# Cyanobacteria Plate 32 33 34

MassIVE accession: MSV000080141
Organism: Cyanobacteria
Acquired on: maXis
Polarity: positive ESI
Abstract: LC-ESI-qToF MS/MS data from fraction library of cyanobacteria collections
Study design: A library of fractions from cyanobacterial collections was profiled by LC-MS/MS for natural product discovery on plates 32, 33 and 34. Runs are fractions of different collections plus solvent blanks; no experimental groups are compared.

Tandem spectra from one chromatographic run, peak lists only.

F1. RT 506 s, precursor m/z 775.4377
INTENSE (over 50%): m/z 399.2172 400.2165
MODERATE (10 to 50%): m/z 156.1392 401.2104
FAINT (up to 10%): m/z 157.1420 243.0727 244.0780 300.1438 377.2300 378.2333 379.2279 380.2278 399.8701 400.8698 402.2104 775.4322

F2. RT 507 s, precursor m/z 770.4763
INTENSE (over 50%): m/z 377.2312 399.2135
MODERATE (10 to 50%): m/z 156.1393 378.2330
FAINT (up to 10%): m/z 157.1420 243.0738 379.2273 380.2294 400.2156

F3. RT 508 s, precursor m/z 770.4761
INTENSE (over 50%): m/z 377.2301 399.2123
MODERATE (10 to 50%): m/z 156.1389 378.2320
FAINT (up to 10%): m/z 157.1418 379.2275 380.2300 400.2136

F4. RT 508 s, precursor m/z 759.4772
INTENSE (over 50%): m/z 399.2107
MODERATE (10 to 50%): m/z 156.1383 378.2279 400.2156
FAINT (up to 10%): m/z 157.1428 184.0725 377.2278 379.2271 380.2248 383.2495 401.2089 402.2064 403.2073 589.4815

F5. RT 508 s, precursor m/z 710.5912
INTENSE (over 50%): m/z 399.2102
MODERATE (10 to 50%): m/z 378.2216 379.2222 400.2117 708.5741 710.5906
FAINT (up to 10%): m/z 123.0805 165.1325 236.1497 237.1522 367.2829 401.2235 454.3458 472.3582 473.3614

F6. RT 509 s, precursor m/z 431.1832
INTENSE (over 50%): m/z 431.1834
FAINT (up to 10%): m/z 108.0821 137.0817 150.1257 179.1266 210.0919 243.0701 244.0750

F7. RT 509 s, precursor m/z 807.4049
INTENSE (over 50%): m/z 431.1833
MODERATE (10 to 50%): m/z 399.2101 432.1856 433.1786
FAINT (up to 10%): m/z 156.1374 184.0753 243.0708 244.0789 367.2421 378.2205 379.2241 400.2120 401.2072 434.1813 451.2435 805.4540

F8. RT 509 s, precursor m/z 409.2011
INTENSE (over 50%): m/z 156.1381
MODERATE (10 to 50%): m/z 157.1410 409.1986
FAINT (up to 10%): m/z 407.3017

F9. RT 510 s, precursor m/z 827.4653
INTENSE (over 50%): m/z 451.2461
MODERATE (10 to 50%): m/z 399.2111 452.2483
FAINT (up to 10%): m/z 135.0771 156.1384 184.0733 185.0793 249.1508 378.2255 379.2287 400.2113 401.2106 402.2078 431.1845 433.2596 451.3187 453.2537 824.5184

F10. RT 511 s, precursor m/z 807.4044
INTENSE (over 50%): m/z 431.1828
MODERATE (10 to 50%): m/z 399.2116 432.1858 433.1809
FAINT (up to 10%): m/z 150.1244 156.1393 184.0748 203.1095 210.0907 212.0878 243.0722 244.0783 293.1024 313.2733 378.2207 400.2159 401.2097 402.2082 427.2386 428.2503 433.3187 434.1840 445.2958 451.2528 805.4548

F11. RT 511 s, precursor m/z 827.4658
INTENSE (over 50%): m/z 451.2456
MODERATE (10 to 50%): m/z 184.0721 399.2106 400.2133 452.2460
FAINT (up to 10%): m/z 137.0613 146.9796 156.1378 405.2589 427.2791 431.1848 451.3250 453.2479 808.5905 825.4760 825.5197 825.5731

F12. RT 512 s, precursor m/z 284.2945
INTENSE (over 50%): m/z 284.2950
FAINT (up to 10%): m/z 107.0878 130.1606 149.0609 154.1587 172.1687 173.1708 228.2346 282.2252

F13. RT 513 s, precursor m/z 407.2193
INTENSE (over 50%): m/z 407.2194
MODERATE (10 to 50%): m/z 327.2305
FAINT (up to 10%): m/z 156.1375 279.1634 405.2635 405.2987

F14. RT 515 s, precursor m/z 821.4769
INTENSE (over 50%): m/z 399.2097
MODERATE (10 to 50%): m/z 184.0730 400.2119 401.2097 819.5753
FAINT (up to 10%): m/z 121.0665 133.1050 199.1488 226.0988 257.2591 443.3123 445.2521 446.2609 461.3519 818.4985 819.4700

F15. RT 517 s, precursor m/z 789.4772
INTENSE (over 50%): m/z 399.2108
MODERATE (10 to 50%): m/z 184.0719 400.2108 401.2099 411.2491 789.4720
FAINT (up to 10%): m/z 209.0078 315.2857 399.2933 421.2528 786.6297 787.4637

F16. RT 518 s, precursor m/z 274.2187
INTENSE (over 50%): m/z 190.1262
MODERATE (10 to 50%): m/z 134.0674 191.1295 274.2225
FAINT (up to 10%): m/z 133.0965 135.0733

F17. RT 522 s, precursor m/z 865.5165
INTENSE (over 50%): m/z 399.2107
MODERATE (10 to 50%): m/z 400.2140 401.2090
FAINT (up to 10%): m/z 184.0760 233.1490 261.1152 395.2810 397.2683 409.2837 489.3014 766.4818 862.5132 863.5247 865.5060

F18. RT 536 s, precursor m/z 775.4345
INTENSE (over 50%): m/z 399.2101
MODERATE (10 to 50%): m/z 184.0731 400.2127
FAINT (up to 10%): m/z 104.1059 329.1710 371.2840 379.2825 399.2715 401.2072 771.4510 773.4447

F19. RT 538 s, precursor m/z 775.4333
INTENSE (over 50%): m/z 399.2111
MODERATE (10 to 50%): m/z 184.0726 400.2124
FAINT (up to 10%): m/z 132.1045 156.1377 184.1092 187.1402 243.0743 401.2060 771.4432 773.4614 773.5676

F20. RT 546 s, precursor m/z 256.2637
INTENSE (over 50%): m/z 256.2634
MODERATE (10 to 50%): m/z 172.0969

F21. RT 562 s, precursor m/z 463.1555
INTENSE (over 50%): m/z 463.1550
MODERATE (10 to 50%): m/z 243.0724 245.0665 385.2353 386.2370
FAINT (up to 10%): m/z 91.0530 107.0875 119.0872 125.0545 137.0814 156.1428 159.1181 169.0998 178.1181 210.0891 211.0913 460.3239 461.3162

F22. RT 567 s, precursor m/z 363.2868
INTENSE (over 50%): m/z 149.0236
MODERATE (10 to 50%): m/z 361.3093 363.2863
FAINT (up to 10%): m/z 121.0318 150.0260 361.2363 361.2707

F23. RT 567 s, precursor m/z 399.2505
INTENSE (over 50%): m/z 399.2489
FAINT (up to 10%): m/z 145.0998 254.0980 383.3223 397.2538

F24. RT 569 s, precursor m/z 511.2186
INTENSE (over 50%): m/z 511.2177
MODERATE (10 to 50%): m/z 105.0717 407.1528 509.3457
FAINT (up to 10%): m/z 167.0850 227.1328 303.0941 391.1252 392.1339 405.1411 408.1636 508.5766

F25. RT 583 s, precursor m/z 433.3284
INTENSE (over 50%): m/z 433.3286
MODERATE (10 to 50%): m/z 179.1049 197.1168 431.3117
FAINT (up to 10%): m/z 431.3552

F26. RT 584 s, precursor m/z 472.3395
INTENSE (over 50%): m/z 472.3394
MODERATE (10 to 50%): m/z 413.2644
FAINT (up to 10%): m/z 158.0645 414.2765

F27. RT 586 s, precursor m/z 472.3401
INTENSE (over 50%): m/z 472.3398
MODERATE (10 to 50%): m/z 413.2657
FAINT (up to 10%): m/z 120.0875 151.1143 169.0958 393.2937 414.2685 469.3373

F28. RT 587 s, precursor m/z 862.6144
INTENSE (over 50%): m/z 472.3393
MODERATE (10 to 50%): m/z 413.2673 473.2879 473.3398 474.3408
FAINT (up to 10%): m/z 184.0751 213.1637 290.1584 341.2077 417.2944 465.2303 469.3250 471.3076 475.3177 859.5195 860.6172 862.6033

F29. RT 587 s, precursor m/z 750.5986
INTENSE (over 50%): m/z 413.2646
MODERATE (10 to 50%): m/z 184.0745 360.3236 414.2716 415.2742
FAINT (up to 10%): m/z 123.0427 131.0865 157.1024 171.0017 189.1281 215.1796 263.1785 313.2148 325.2125 361.1561 361.3270 509.4938 733.4670 748.4669 748.6050

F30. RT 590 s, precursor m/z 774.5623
INTENSE (over 50%): m/z 384.2868 413.2653
MODERATE (10 to 50%): m/z 385.2897 414.2702
FAINT (up to 10%): m/z 69.9737 104.1062 158.9957 173.1129 227.1435 301.1384 317.1352 337.0988 363.3093 385.2350 386.2931 387.2826 411.2562 415.2724 549.4818 774.5541

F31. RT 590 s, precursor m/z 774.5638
INTENSE (over 50%): m/z 384.2878 413.2651
MODERATE (10 to 50%): m/z 385.2888 414.2700
FAINT (up to 10%): m/z 104.1116 183.0771 301.1362 303.1443 325.2052 337.1060 363.3168 384.1973 385.2355 386.2922 387.2968 410.4734 415.2728 549.4706 771.4727

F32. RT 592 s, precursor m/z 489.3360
INTENSE (over 50%): m/z 413.2650
MODERATE (10 to 50%): m/z 414.2702 489.3312
FAINT (up to 10%): m/z 415.3258 487.3342

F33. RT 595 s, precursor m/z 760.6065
INTENSE (over 50%): m/z 393.2982
MODERATE (10 to 50%): m/z 760.6091
FAINT (up to 10%): m/z 145.0989 147.0637 184.0763 274.1826 281.1714 302.1457 369.3031 391.2912 394.3035 413.2651 758.5353 758.5878

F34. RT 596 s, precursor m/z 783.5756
INTENSE (over 50%): m/z 393.2998 413.2675
MODERATE (10 to 50%): m/z 394.3022 414.2707
FAINT (up to 10%): m/z 281.1721 301.1418 395.3043 415.2740

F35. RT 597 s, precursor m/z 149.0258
INTENSE (over 50%): m/z 149.0244
MODERATE (10 to 50%): m/z 121.0291
FAINT (up to 10%): m/z 93.0362 122.0333

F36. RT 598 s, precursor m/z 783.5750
INTENSE (over 50%): m/z 393.2988
MODERATE (10 to 50%): m/z 394.3009 413.2665 414.2690
FAINT (up to 10%): m/z 149.0233 171.0062 184.0719 281.1712 301.1408 302.1451 395.3040 396.3031 415.2727

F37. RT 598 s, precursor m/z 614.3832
INTENSE (over 50%): m/z 344.9921 614.3838
MODERATE (10 to 50%): m/z 105.0339 149.0246 206.9703 235.0255 247.0267 249.0415 263.0572 264.0628 267.0523 291.0892 300.9988 316.1225 317.1257 319.0128 321.0057 328.9735 337.0204 339.0173 346.9865 428.2525 457.1178 569.2384
FAINT (up to 10%): m/z 233.0114 265.0408 281.0701 283.0677 293.0843 326.9801 372.1867 373.1850 428.7500 519.1127 570.2457 572.2358

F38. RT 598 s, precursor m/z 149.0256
INTENSE (over 50%): m/z 149.0242
MODERATE (10 to 50%): m/z 121.0290
FAINT (up to 10%): m/z 93.0334 122.0319

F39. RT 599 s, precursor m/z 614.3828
INTENSE (over 50%): m/z 614.3824
MODERATE (10 to 50%): m/z 105.0336 149.0228 196.9733 204.0016 235.0256 249.0397 263.0575 265.0495 267.0512 291.0903 301.0009 302.9991 316.1267 317.1255 319.0110 326.9817 337.0210 344.9901 345.9933 346.9875 372.1866 372.6890 428.2464 457.1133 459.1120 558.3182 569.2412 570.2455
FAINT (up to 10%): m/z 260.0632 281.0663 321.0060 363.0005 391.2843 458.1206 558.8199

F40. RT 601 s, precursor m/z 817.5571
INTENSE (over 50%): m/z 413.2658 427.2827 429.2400
MODERATE (10 to 50%): m/z 184.0740 301.1389 414.2694 428.2839 430.2418
FAINT (up to 10%): m/z 121.0655 149.0228 161.0928 161.1197 185.0754 189.0222 391.2734 415.2780 425.3027 429.3288 430.3625 431.2357 431.2685 432.3797 441.2053 563.2938 814.5984
